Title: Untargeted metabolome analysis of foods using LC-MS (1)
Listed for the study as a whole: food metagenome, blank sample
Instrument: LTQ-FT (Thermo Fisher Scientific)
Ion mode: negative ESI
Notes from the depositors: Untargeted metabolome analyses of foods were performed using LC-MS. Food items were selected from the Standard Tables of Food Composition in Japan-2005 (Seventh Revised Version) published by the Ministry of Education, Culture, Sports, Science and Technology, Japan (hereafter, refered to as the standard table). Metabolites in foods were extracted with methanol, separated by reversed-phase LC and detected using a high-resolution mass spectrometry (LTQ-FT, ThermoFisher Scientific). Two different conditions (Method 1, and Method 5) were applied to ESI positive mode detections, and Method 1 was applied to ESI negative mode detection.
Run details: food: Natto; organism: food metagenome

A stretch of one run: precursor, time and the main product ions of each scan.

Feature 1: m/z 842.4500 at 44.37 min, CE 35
productMz = { 710.707, 727.164, 779.371, 780.577, 794.418, 797.522, 798.474, 805.514, 806.304, 809.565, 810.772, 811.542, 812.458, 820.273, 823.453, 824.316, 825.420, 832.713 };
h = { 41, 58, 41, 58, 33, 275, 301, 35, 72, 51, 57, 71, 156, 65, 830, 999, 60, 53 };

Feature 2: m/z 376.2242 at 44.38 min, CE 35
productMz = { 146.979, 163.993, 211.215, 228.213, 332.311 };
h = { 143, 999, 165, 415, 344 };

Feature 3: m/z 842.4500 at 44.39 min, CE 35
productMz = { 484.411, 710.625, 726.434, 727.548, 754.473, 780.502, 797.491, 798.517, 806.503, 808.715, 811.003, 811.965, 812.676, 819.854, 820.854, 823.483, 824.437 };
h = { 34, 31, 44, 44, 48, 71, 284, 204, 58, 35, 67, 32, 115, 33, 35, 614, 999 };

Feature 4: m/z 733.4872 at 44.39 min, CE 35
productMz = { 356.349, 376.282, 471.402, 599.966, 602.363, 604.417, 618.518, 645.418, 671.465, 688.878, 689.506, 690.411, 697.365, 698.418, 703.407, 711.721, 715.371, 724.184 };
h = { 172, 803, 30, 46, 102, 71, 43, 31, 86, 171, 271, 229, 105, 30, 41, 31, 999, 52 };

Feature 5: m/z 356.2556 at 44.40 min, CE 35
productMz = { 129.966, 225.111, 243.262, 312.296, 326.194 };
h = { 999, 734, 38, 449, 48 };

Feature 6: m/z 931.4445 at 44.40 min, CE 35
productMz = { 465.285, 689.531, 799.462, 803.603, 817.415, 869.308, 870.489, 887.496, 888.519, 895.312, 896.498, 900.805, 901.585, 902.592, 909.978, 913.432, 914.428, 915.575 };
h = { 906, 51, 37, 33, 52, 57, 57, 210, 240, 42, 83, 54, 140, 50, 36, 974, 999, 77 };

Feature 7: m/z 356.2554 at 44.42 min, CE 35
productMz = { 130.076, 225.147, 243.181, 326.285 };
h = { 999, 790, 44, 105 };

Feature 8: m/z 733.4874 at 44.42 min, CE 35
productMz = { 356.381, 376.282, 584.112, 600.333, 602.386, 604.495, 618.351, 671.318, 672.360, 680.254, 688.721, 689.441, 690.505, 697.275, 714.839, 715.454, 716.397 };
h = { 199, 999, 51, 46, 102, 103, 35, 98, 34, 50, 133, 321, 151, 63, 341, 713, 47 };

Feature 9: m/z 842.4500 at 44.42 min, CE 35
productMz = { 528.124, 629.447, 712.523, 713.524, 779.449, 780.558, 797.505, 798.476, 799.753, 806.537, 808.671, 810.562, 811.720, 812.581, 823.476, 824.413, 825.506, 832.706 };
h = { 46, 44, 42, 60, 110, 51, 308, 286, 50, 62, 43, 50, 107, 117, 862, 999, 77, 63 };

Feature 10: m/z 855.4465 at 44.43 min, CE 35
productMz = { 427.321, 507.227, 635.338, 636.417, 708.556, 726.481, 811.514, 819.542, 836.342, 837.419 };
h = { 58, 37, 31, 32, 177, 186, 30, 65, 107, 999 };

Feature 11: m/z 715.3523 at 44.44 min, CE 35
productMz = { 356.309, 357.392, 662.383, 670.471, 671.518, 679.344, 680.425, 696.571, 697.416, 698.424 };
h = { 58, 56, 40, 105, 42, 234, 60, 191, 999, 34 };

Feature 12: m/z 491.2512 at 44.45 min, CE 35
productMz = { 456.274, 473.269 };
h = { 999, 601 };

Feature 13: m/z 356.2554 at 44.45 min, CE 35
productMz = { 129.979, 225.153, 326.199 };
h = { 999, 600, 107 };

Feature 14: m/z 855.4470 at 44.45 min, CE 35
productMz = { 427.395, 507.409, 708.467, 726.521, 819.504, 836.549, 837.445 };
h = { 47, 39, 194, 205, 61, 153, 999 };

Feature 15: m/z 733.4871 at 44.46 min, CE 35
productMz = { 356.315, 376.362, 600.402, 602.351, 604.444, 617.411, 618.541, 671.312, 688.574, 689.462, 690.493, 697.477, 702.500, 703.586, 714.476, 715.393, 716.338, 724.100 };
h = { 201, 918, 52, 87, 137, 34, 40, 127, 175, 452, 149, 67, 44, 60, 278, 999, 34, 49 };

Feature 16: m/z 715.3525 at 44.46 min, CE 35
productMz = { 356.403, 357.380, 582.578, 662.437, 670.492, 679.339, 680.385, 696.667, 697.386, 698.450 };
h = { 78, 81, 36, 60, 93, 235, 57, 199, 999, 49 };

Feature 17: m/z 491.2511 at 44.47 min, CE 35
productMz = { 456.329, 473.263, 474.335 };
h = { 999, 598, 34 };

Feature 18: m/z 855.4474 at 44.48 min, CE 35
productMz = { 427.388, 507.297, 635.313, 708.475, 726.463, 819.539, 836.378, 837.412 };
h = { 52, 48, 37, 195, 187, 71, 208, 999 };

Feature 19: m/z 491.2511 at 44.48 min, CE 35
productMz = { 456.374, 457.415, 473.301, 474.243 };
h = { 999, 307, 756, 230 };

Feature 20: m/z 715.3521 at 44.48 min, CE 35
productMz = { 356.382, 357.342, 582.369, 662.462, 670.423, 671.467, 679.298, 680.453, 697.290, 698.394 };
h = { 48, 56, 30, 42, 63, 33, 210, 52, 999, 33 };

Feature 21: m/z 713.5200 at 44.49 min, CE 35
productMz = { 312.331, 356.361, 554.138, 584.511, 598.415, 625.676, 651.445, 668.432, 669.486, 670.467, 677.344, 682.517, 683.511, 688.488, 695.379, 696.487, 704.176 };
h = { 32, 999, 32, 77, 42, 45, 50, 100, 388, 33, 46, 46, 74, 33, 772, 85, 98 };

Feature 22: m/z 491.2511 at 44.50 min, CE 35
productMz = { 456.334, 473.248, 474.374 };
h = { 999, 605, 33 };

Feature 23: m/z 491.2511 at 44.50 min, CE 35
productMz = { 456.382, 457.321, 473.305, 474.287 };
h = { 999, 499, 750, 343 };

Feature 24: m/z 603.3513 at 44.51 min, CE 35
productMz = { 180.091, 209.191, 228.220, 275.217, 292.204, 310.144, 311.279, 347.256, 391.387, 438.203, 488.474, 490.276, 558.326, 559.519, 573.506, 584.435, 585.330, 593.556 };
h = { 101, 104, 480, 207, 139, 653, 67, 61, 153, 284, 64, 75, 259, 999, 74, 272, 285, 56 };

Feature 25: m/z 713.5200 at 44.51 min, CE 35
productMz = { 225.060, 356.330, 372.271, 554.469, 584.463, 613.379, 651.493, 668.500, 669.571, 677.401, 682.513, 683.392, 694.639, 695.459, 696.491, 698.132, 704.109, 705.062 };
h = { 38, 999, 40, 46, 54, 45, 45, 171, 482, 43, 46, 97, 102, 920, 95, 56, 71, 55 };

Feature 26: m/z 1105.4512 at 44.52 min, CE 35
productMz = { 483.358, 872.466, 873.483, 886.456, 903.605, 904.863, 983.284, 1060.475, 1061.560, 1068.777, 1086.689, 1087.478 };
h = { 72, 202, 171, 46, 32, 41, 30, 149, 74, 32, 227, 999 };

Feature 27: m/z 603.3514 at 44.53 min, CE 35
productMz = { 180.090, 209.193, 228.206, 266.335, 275.219, 292.242, 310.305, 327.253, 347.248, 391.308, 438.389, 455.353, 541.438, 558.267, 559.502, 584.362, 585.351, 593.669 };
h = { 119, 131, 474, 795, 209, 143, 493, 132, 96, 192, 234, 87, 75, 260, 999, 173, 431, 89 };

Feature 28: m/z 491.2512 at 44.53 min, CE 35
productMz = { 456.337, 457.290, 473.291, 474.264 };
h = { 999, 415, 822, 274 };

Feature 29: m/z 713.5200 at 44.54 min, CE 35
productMz = { 304.941, 323.202, 470.343, 538.303, 549.422, 597.449, 598.351, 651.552, 652.329, 668.471, 669.381, 670.341, 682.600, 683.678, 691.074, 694.524, 695.403, 696.589 };
h = { 117, 248, 117, 133, 156, 119, 148, 209, 142, 999, 433, 179, 170, 206, 185, 210, 704, 314 };

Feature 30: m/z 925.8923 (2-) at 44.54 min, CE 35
productMz = { 863.376, 881.660, 895.394, 899.099, 907.764 };
h = { 37, 67, 31, 101, 999 };
